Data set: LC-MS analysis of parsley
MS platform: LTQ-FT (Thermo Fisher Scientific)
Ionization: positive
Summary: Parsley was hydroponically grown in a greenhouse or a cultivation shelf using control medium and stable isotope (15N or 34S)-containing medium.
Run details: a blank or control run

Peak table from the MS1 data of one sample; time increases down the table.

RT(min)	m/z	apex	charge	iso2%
14.11	249.2059	8.4e3	-	-
14.11	214.0034	7.1e3	-	-
14.11	650.0149	5.8e3	-	-
14.15	266.2324	7.8e3	-	-
14.15	581.5767	6.5e3	-	-
14.15	279.1587	4.5e3	-	-
14.26	736.6577	4.7e3	-	-
14.26	613.8853	4.6e3	-	-
14.34	650.0051	6.8e3	-	-
14.34	613.8946	5.1e3	-	-
14.34	736.6697	4.3e3	-	-
14.41	581.6087	7.1e3	-	-
14.41	214.0034	6.4e3	-	-
14.41	650.0366	5.9e3	-	-
14.45	526.2191	6.5e3	-	-
14.49	690.6453	4.2e3	-	-
14.52	736.6978	4.3e3	-	-
14.56	287.2214	7.0e3	-	-
14.56	1381.2563	4.4e3	-	-
14.64	650.0173	5.9e3	-	-
14.67	581.5998	6.8e3	-	-
14.71	266.2324	9.0e3	1	-
14.71	249.2058	7.4e3	-	-
14.71	480.4490	4.6e3	-	-
14.83	650.0044	6.0e3	-	-
14.83	613.8916	4.5e3	-	-
14.83	480.4402	4.1e3	-	-
14.86	480.4620	4.5e3	-	-
14.98	480.4706	5.1e3	-	-
15.01	249.2059	7.5e3	1	-
15.01	581.6211	7.2e3	-	-
15.01	526.2317	7.0e3	-	-
15.01	650.0447	6.5e3	-	-
15.17	581.5986	8.2e3	-	-
15.17	650.0193	7.1e3	-	-
15.17	613.9077	5.2e3	-	-
15.24	480.4552	4.6e3	-	-
15.28	332.2791	4.1e3	1	-
15.35	690.6579	4.8e3	-	-
15.39	526.2198	7.5e3	-	-
